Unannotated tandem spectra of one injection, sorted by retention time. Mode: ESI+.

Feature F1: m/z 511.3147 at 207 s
(89.060 55.2)
(90.059 33.8)
(103.076 44.8)
(133.087 100.0)
(161.122 29.4)
(164.920 37.7)
(177.108 65.3)
(199.092 29.8)
(209.165 36.4)
(216.118 21.9)
(228.158 29.0)
(239.151 24.6)
(252.183 33.8)
(257.012 21.9)
(273.141 34.7)
(283.172 31.1)
(293.199 29.8)
(320.180 31.6)
(347.166 26.3)
(356.058 41.7)
(367.044 25.9)
(371.221 24.6)
(390.034 21.9)
(411.220 33.3)
(415.257 32.5)
(447.195 29.8)
(453.165 37.7)
(454.087 39.0)
(473.276 29.0)
(492.322 36.0)
(494.814 57.4)
(502.812 64.5)
(504.257 29.0)
(505.240 29.8)
(509.287 74.1)
(509.783 46.0)

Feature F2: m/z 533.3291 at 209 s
(89.059 23.1)
(121.038 14.1)
(124.080 43.5)
(133.085 43.5)
(144.073 21.4)
(147.101 19.3)
(177.112 92.5)
(178.112 12.2)
(193.050 100.0)
(221.139 10.8)
(225.154 11.3)
(228.120 16.8)
(235.160 26.8)
(237.073 20.8)
(249.166 15.2)
(275.049 10.7)
(279.184 20.5)
(281.096 11.7)
(325.139 11.1)
(333.070 19.6)
(353.220 10.5)
(361.168 10.5)
(369.150 12.9)
(393.202 11.6)
(424.988 11.7)
(464.556 14.5)
(472.296 12.4)
(502.248 11.6)
(515.352 34.4)
(515.418 12.4)
(516.324 21.5)
(516.811 10.8)
(519.245 65.9)
(524.827 63.8)
(525.328 13.2)
(527.294 17.3)

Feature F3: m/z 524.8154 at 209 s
(89.058 51.7)
(90.059 18.0)
(102.065 29.6)
(117.085 17.5)
(133.086 100.0)
(157.084 13.0)
(175.099 24.1)
(177.108 14.6)
(179.118 11.4)
(201.105 22.3)
(228.116 26.0)
(241.062 11.2)
(283.189 20.3)
(316.811 16.2)
(317.134 17.1)
(334.074 16.4)
(339.204 23.7)
(340.183 13.2)
(354.020 15.9)
(371.229 18.5)
(416.223 16.9)
(480.053 11.8)
(492.249 13.4)
(516.810 18.0)
(522.256 26.9)
(522.335 13.9)
(523.278 12.5)
(523.310 10.2)

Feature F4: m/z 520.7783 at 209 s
(87.042 15.6)
(103.041 56.2)
(131.072 27.0)
(133.085 72.1)
(134.087 16.9)
(177.114 41.2)
(193.046 100.0)
(207.169 15.6)
(218.110 30.2)
(235.153 12.7)
(237.079 29.9)
(239.030 14.6)
(271.153 10.7)
(280.042 19.2)
(295.174 16.6)
(333.067 28.6)
(333.096 18.5)
(334.058 17.5)
(339.191 16.2)
(347.173 17.2)
(348.920 19.5)
(365.161 20.8)
(367.110 33.8)
(392.103 16.9)
(395.038 16.2)
(405.084 18.2)
(419.207 14.3)
(460.244 21.1)
(472.577 21.4)
(487.162 24.7)
(503.761 16.6)
(506.304 15.9)
(511.803 16.9)
(512.284 25.7)
(519.240 48.4)

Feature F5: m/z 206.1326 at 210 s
(78.086 36.0)
(170.119 73.1)
(188.127 100.0)

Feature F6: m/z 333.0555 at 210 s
(121.103 39.6)
(149.060 100.0)
(174.105 45.7)
(210.238 9.5)
(292.861 42.2)
(308.216 30.6)
(317.276 25.8)
(331.209 20.7)

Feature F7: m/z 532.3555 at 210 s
(89.062 61.5)
(103.033 38.0)
(103.075 44.2)
(117.089 55.8)
(133.084 100.0)
(144.109 36.0)
(147.104 43.7)
(155.098 41.8)
(163.116 26.4)
(177.115 28.8)
(193.049 32.2)
(202.108 29.8)
(207.120 30.3)
(216.900 27.9)
(221.136 27.9)
(228.120 32.2)
(230.154 51.4)
(235.105 31.3)
(237.118 40.4)
(281.168 38.5)
(297.192 28.4)
(304.695 38.0)
(309.196 25.5)
(327.201 57.2)
(329.762 27.4)
(365.247 32.2)
(381.248 42.3)
(383.131 36.0)
(411.818 40.9)
(462.952 24.5)
(471.998 34.1)
(480.807 29.3)
(497.965 25.0)
(512.341 25.0)
(515.354 82.2)
(516.350 26.4)

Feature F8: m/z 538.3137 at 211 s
(87.043 33.1)
(89.062 68.1)
(117.090 21.9)
(131.069 21.6)
(133.087 66.0)
(155.096 16.3)
(157.082 23.4)
(160.105 20.3)
(177.110 100.0)
(183.102 22.2)
(199.127 47.2)
(221.142 45.9)
(237.072 24.1)
(239.144 18.8)
(247.902 25.9)
(265.172 19.4)
(281.100 15.0)
(283.099 18.1)
(287.179 17.8)
(325.132 15.6)
(333.058 48.4)
(373.186 16.6)
(375.152 14.4)
(397.245 21.3)
(398.975 19.7)
(404.008 22.2)
(405.496 15.6)
(424.995 30.3)
(465.779 26.9)
(503.030 12.2)
(503.094 15.3)
(519.251 17.8)
(520.225 20.6)
(524.324 29.1)
(536.246 23.8)
(536.291 21.3)

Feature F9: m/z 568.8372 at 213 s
(87.038 12.4)
(89.059 23.6)
(133.063 18.6)
(133.085 100.0)
(175.095 25.9)
(176.104 14.0)
(177.111 39.7)
(179.127 12.7)
(206.158 13.8)
(210.108 13.3)
(217.137 15.2)
(218.115 16.0)
(221.139 10.3)
(228.123 13.5)
(233.071 9.2)
(241.068 12.5)
(252.160 12.5)
(266.165 15.4)
(300.251 11.1)
(304.039 11.9)
(309.193 21.6)
(326.190 17.6)
(331.178 14.0)
(341.186 9.7)
(354.221 10.8)
(355.192 10.3)
(405.115 14.4)
(421.929 10.8)
(453.020 20.6)
(468.915 9.4)
(508.311 9.7)
(552.308 10.2)
(553.033 10.3)
(565.327 18.9)
(566.278 20.8)
(567.306 42.4)

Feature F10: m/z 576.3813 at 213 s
(101.055 27.0)
(124.080 35.0)
(131.067 19.3)
(133.085 100.0)
(134.086 24.2)
(145.050 32.5)
(147.102 26.4)
(166.088 32.2)
(168.110 35.0)
(173.129 23.9)
(177.110 36.8)
(189.105 18.7)
(219.122 27.3)
(221.136 32.8)
(228.118 22.4)
(265.171 31.0)
(283.174 21.5)
(337.219 17.5)
(355.233 20.2)
(373.209 18.7)
(419.193 28.8)
(468.033 30.7)
(471.319 22.4)
(481.075 25.8)
(518.914 18.7)
(519.221 23.9)
(540.163 20.2)
(559.369 82.9)
(561.337 18.7)
(563.272 46.3)
(568.867 78.5)
(569.355 19.0)
(569.854 37.7)
(573.270 19.0)
(574.408 20.2)

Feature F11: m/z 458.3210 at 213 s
(103.078 15.8)
(131.071 15.2)
(147.099 17.8)
(148.107 16.6)
(150.124 14.8)
(161.079 12.9)
(161.121 20.9)
(165.111 24.2)
(189.147 12.7)
(191.121 3.7)
(205.152 18.2)
(263.183 10.9)
(267.190 13.3)
(268.179 5.3)
(270.156 9.2)
(298.107 17.0)
(322.233 10.2)
(331.243 7.0)
(336.787 4.1)
(356.039 14.1)
(365.237 12.3)
(371.991 19.7)
(380.344 12.5)
(391.013 3.7)
(392.977 13.3)
(396.230 14.6)
(415.192 8.6)
(421.236 9.6)
(441.303 100.0)
(442.308 46.9)
(456.319 13.7)
(458.327 40.4)

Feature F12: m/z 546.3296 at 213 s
(101.061 44.7)
(102.067 54.2)
(103.040 100.0)
(117.060 49.4)
(133.085 45.7)
(177.109 40.4)
(206.044 12.8)
(206.854 12.8)
(221.134 41.0)
(222.144 37.8)
(265.163 67.5)
(268.118 36.7)
(291.145 63.3)
(306.156 30.8)
(327.186 35.6)
(340.023 25.0)
(368.906 14.9)
(385.162 37.8)
(401.132 13.8)
(416.475 64.9)
(421.156 26.6)
(425.110 44.1)
(455.244 31.4)
(473.045 31.4)
(473.229 31.9)
(473.770 29.8)
(485.751 44.1)
(488.800 45.2)
(501.947 14.4)
(509.212 28.7)
(525.994 34.0)
(528.342 39.9)
(529.319 59.0)
(530.292 38.8)
(542.675 13.3)
(544.322 43.6)

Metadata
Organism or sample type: Homo sapiens
Instrument: maXis
Preparation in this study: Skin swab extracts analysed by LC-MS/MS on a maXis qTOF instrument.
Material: skin swab extract
Title: skin swabs
Keywords: skin swabs, lesions
Repository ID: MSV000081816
